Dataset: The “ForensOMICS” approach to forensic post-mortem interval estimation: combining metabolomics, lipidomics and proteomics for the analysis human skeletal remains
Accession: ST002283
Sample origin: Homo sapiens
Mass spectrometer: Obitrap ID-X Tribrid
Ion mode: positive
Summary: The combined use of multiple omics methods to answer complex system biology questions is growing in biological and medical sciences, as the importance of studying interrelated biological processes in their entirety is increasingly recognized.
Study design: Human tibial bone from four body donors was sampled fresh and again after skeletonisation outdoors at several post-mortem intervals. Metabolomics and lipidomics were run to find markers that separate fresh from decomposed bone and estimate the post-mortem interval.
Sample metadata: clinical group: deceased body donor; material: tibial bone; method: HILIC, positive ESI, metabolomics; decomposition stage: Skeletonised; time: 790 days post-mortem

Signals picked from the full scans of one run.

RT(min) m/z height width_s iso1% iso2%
1.80 209.1892 8.7e4 3 - -
1.80 313.2357 7.8e4 4 - -
1.81 177.1128 1.2e5 3 - -
1.81 295.2258 2.3e5 14 - -
1.81 328.2836 2.0e5 6 - -
1.81 265.2517 1.7e5 6 - -
1.81 710.9961 1.7e5 4 - -
1.81 384.2949 9.3e4 6 - -
1.82 297.2415 3.2e5 6 - -
1.82 952.5753 2.7e5 6 - -
1.82 629.5003 1.8e5 4 - -
1.83 732.5088 3.3e5 4 - -
1.83 835.6426 3.2e5 5 - -
1.83 775.6213 2.8e5 5 - -
1.83 996.6016 2.6e5 6 - -
1.83 716.5137 2.6e5 6 - -
1.83 634.4514 2.5e5 4 - -
1.83 100.5207 2.2e5 7 - -
1.83 678.4782 2.1e5 5 - -
1.83 769.0388 1.9e5 9 - -
1.83 673.4910 1.8e5 5 - -
1.83 590.4242 1.7e5 4 - -
1.83 790.5477 1.7e5 3 99 -
1.83 717.5537 1.7e5 5 - -
1.83 585.4744 1.6e5 8 - -
1.83 100.6323 1.3e5 6 - -
1.83 461.3632 1.1e5 3 - -
1.84 277.2151 2.4e5 6 - -
1.84 100.6340 1.4e5 5 - -
1.85 937.5679 2.3e5 8 - -
1.85 524.3206 2.3e5 3 - -
1.85 100.5226 2.1e5 7 - -
1.85 754.5226 2.1e5 5 - -
1.85 521.8842 2.0e5 3 - -
1.85 335.2184 1.9e5 5 - -
1.85 573.3573 1.8e5 5 - -
1.85 217.1613 1.8e5 5 - -
1.85 337.2343 1.8e5 6 - -
1.85 279.2153 1.4e5 3 - -
1.85 559.4177 1.4e5 3 - -
1.86 344.2253 3.1e5 8 - -
1.87 716.5499 3.2e5 6 - -
1.87 650.9663 2.8e5 3 - -
1.87 543.8974 2.6e5 2 - -
1.87 454.4189 2.6e5 6 - -
1.87 293.2101 1.7e5 8 - -
1.87 620.4346 1.7e5 5 - -
1.87 279.1793 1.6e5 3 - -
1.87 105.5241 1.0e5 6 - -
1.88 568.3466 2.7e5 5 - -
1.88 565.4090 2.7e5 3 - -
1.88 105.4145 2.2e5 6 - -
1.88 848.6283 2.1e5 7 - -
1.88 105.4125 2.0e5 6 - -
1.88 311.2207 2.0e5 9 - -
1.88 239.1635 1.7e5 6 - -
1.88 214.1796 1.4e5 3 - -
1.89 664.4604 2.9e5 3 - -
1.89 279.2310 2.7e5 11 - -
1.89 275.1996 2.5e5 6 - -
1.89 110.3043 1.9e5 3 - -
1.89 110.3066 1.9e5 3 - -
1.89 115.1984 1.8e5 6 - -
1.89 120.0903 1.6e5 4 - -
1.89 115.1961 1.5e5 5 - -
1.89 102.2980 1.4e5 3 - -
1.89 309.2044 1.4e5 5 - -
1.89 565.8530 1.4e5 5 - -
1.89 115.3098 1.4e5 2 - -
1.89 102.2998 1.4e5 6 - -
1.89 221.1531 1.3e5 8 - -
1.89 115.3077 1.2e5 2 - -
1.89 110.4159 1.2e5 4 - -
1.89 110.4179 1.0e5 5 - -
1.90 120.0879 1.3e5 5 - -
1.90 107.1898 1.1e5 4 - -
1.90 107.1916 8.8e4 2 - -
1.91 455.3445 1.5e5 5 - -
1.91 120.1996 7.6e4 3 - -
1.92 137.3532 9.3e4 3 - -
1.93 519.3742 3.1e5 3 - -
1.93 257.1739 2.0e5 8 - -
1.93 133.0855 1.4e5 4 - -
1.94 834.6126 3.2e5 4 - -
1.94 499.3133 3.0e5 9 - -
1.94 980.5921 2.8e5 9 - -
1.94 520.3316 2.6e5 4 - -
1.94 936.6802 2.1e5 4 - -
1.94 148.3622 2.0e5 3 - -
1.94 510.0318 1.6e5 3 - -
1.94 142.8558 1.6e5 3 - -
1.94 142.8588 1.6e5 3 - -
1.94 124.9797 1.5e5 3 - -
1.94 112.0817 1.0e5 4 - -
1.94 125.0913 9.9e4 4 - -
1.94 103.9552 8.3e4 5 - -
1.95 820.5972 1.9e5 6 - -
1.95 542.4059 1.7e5 6 - -
1.95 116.9734 1.2e5 3 - -
1.96 129.8743 1.5e5 3 - -
1.96 129.9831 1.4e5 2 - -
1.96 653.4591 1.3e5 6 - -
1.96 121.8652 1.0e5 2 - -
1.96 121.8674 9.4e4 2 - -
1.97 353.2295 2.4e5 7 - -
1.97 586.4321 2.0e5 2 - -
1.97 153.9911 1.5e5 2 - -
1.97 129.8715 1.5e5 3 - -
1.97 153.9878 1.5e5 4 - -
1.97 153.8621 1.4e5 3 - -
1.98 608.4453 3.2e5 3 - -
1.98 666.1293 3.0e5 5 97 -
1.98 617.9309 3.0e5 3 - -
1.98 639.9447 2.4e5 4 - -
1.98 612.4262 2.3e5 3 124 -
1.98 968.1650 2.3e5 3 - -
1.98 159.3692 2.3e5 3 - -
1.98 554.7267 2.2e5 4 - -
1.98 159.3654 2.1e5 4 - -
1.98 614.4486 1.9e5 4 - -
1.98 153.8657 1.7e5 3 - -
1.98 351.2139 1.4e5 3 - -
1.98 139.6552 1.3e5 3 - -
1.99 258.2056 3.1e5 3 - -
1.99 587.3650 3.1e5 5 - -
1.99 164.8724 2.0e5 4 - -
1.99 164.9978 1.4e5 3 - -
1.99 565.9107 3.0e5 4 - -
1.99 227.1636 1.3e5 5 - -
2.01 170.3719 1.4e5 3 - -
2.03 680.4834 3.2e5 6 - -
2.03 175.8750 3.0e5 5 - -
2.03 740.0336 2.8e5 3 - -
2.03 149.0228 2.8e5 5 - -
2.03 176.0045 2.7e5 2 - -
2.03 627.4341 2.7e5 6 - -
2.03 452.3571 2.6e5 2 - -
2.03 170.5009 1.7e5 3 - -
2.06 992.7428 2.0e5 15 - -
2.06 187.0114 1.8e5 3 - -
2.06 172.3715 1.3e5 3 - -
2.07 186.8860 1.5e5 3 - -
2.08 540.4098 2.8e5 2 - -
2.08 216.1950 2.3e5 2 - -
2.09 535.3332 3.0e5 4 - -
2.09 790.5572 3.0e5 5 - -
2.10 725.0046 2.7e5 3 - -
2.11 300.2161 1.9e5 3 - -
2.11 327.0073 1.5e5 6 - -
2.12 557.3461 2.9e5 4 - -
2.12 768.5393 2.0e5 5 - -
2.13 849.5957 1.1e5 5 - -
2.14 827.5845 2.4e5 5 - -
2.14 491.3728 2.1e5 8 - -
2.14 850.5986 1.9e5 5 - -
2.14 512.3774 1.7e5 3 - -
2.14 223.1532 1.5e5 3 - -
2.14 216.1588 1.4e5 5 - -
2.15 515.0282 2.2e5 4 - -
2.15 540.7194 2.0e5 4 - -
2.16 236.1272 2.6e5 2 - -
2.16 623.3848 2.5e5 3 - -
2.16 483.3752 1.8e5 5 - -
2.16 252.1562 1.3e5 2 - -
2.16 111.0912 1.1e5 3 - -
2.17 505.8898 3.1e5 11 - -
2.17 230.1741 3.0e5 3 - -
2.17 250.1428 3.0e5 3 - -
2.17 237.1688 3.0e5 7 - -
2.17 600.4299 2.9e5 4 - -
2.17 266.1953 2.6e5 2 - -
2.17 295.1513 2.6e5 3 - -
2.17 601.3721 2.2e5 4 - -
2.17 103.0749 2.2e5 2 - -
2.17 215.1247 2.0e5 6 - -
2.17 533.3387 1.3e5 5 - -
2.17 117.0905 8.1e4 2 - -
2.18 268.1745 2.9e5 4 - -
2.18 622.9443 2.0e5 6 - -
2.18 302.2316 1.9e5 4 - -
2.18 839.5206 1.8e5 4 - -
2.19 198.1482 2.8e5 3 - -
2.19 650.4970 2.9e5 2 53 -
2.19 785.5400 2.8e5 6 109 -
2.19 594.0891 2.7e5 6 - -
2.19 229.1174 2.4e5 4 - -
2.19 529.7044 2.3e5 3 79 -
2.19 513.8873 2.0e5 15 - -
2.19 515.3628 1.3e5 4 - -
2.19 283.1509 1.2e5 6 - -
2.19 842.5831 1.1e5 4 - -
2.20 544.3795 3.1e5 5 - -
2.20 644.4562 2.8e5 4 67 -
2.20 494.8107 2.5e5 2 - -
2.20 570.0702 2.0e5 6 - -
2.20 636.4809 1.9e5 2 - -
2.20 643.4049 1.8e5 3 - -
2.20 900.6243 1.6e5 3 - -
2.20 890.5792 1.5e5 3 - -
2.20 353.2292 1.4e5 3 - -
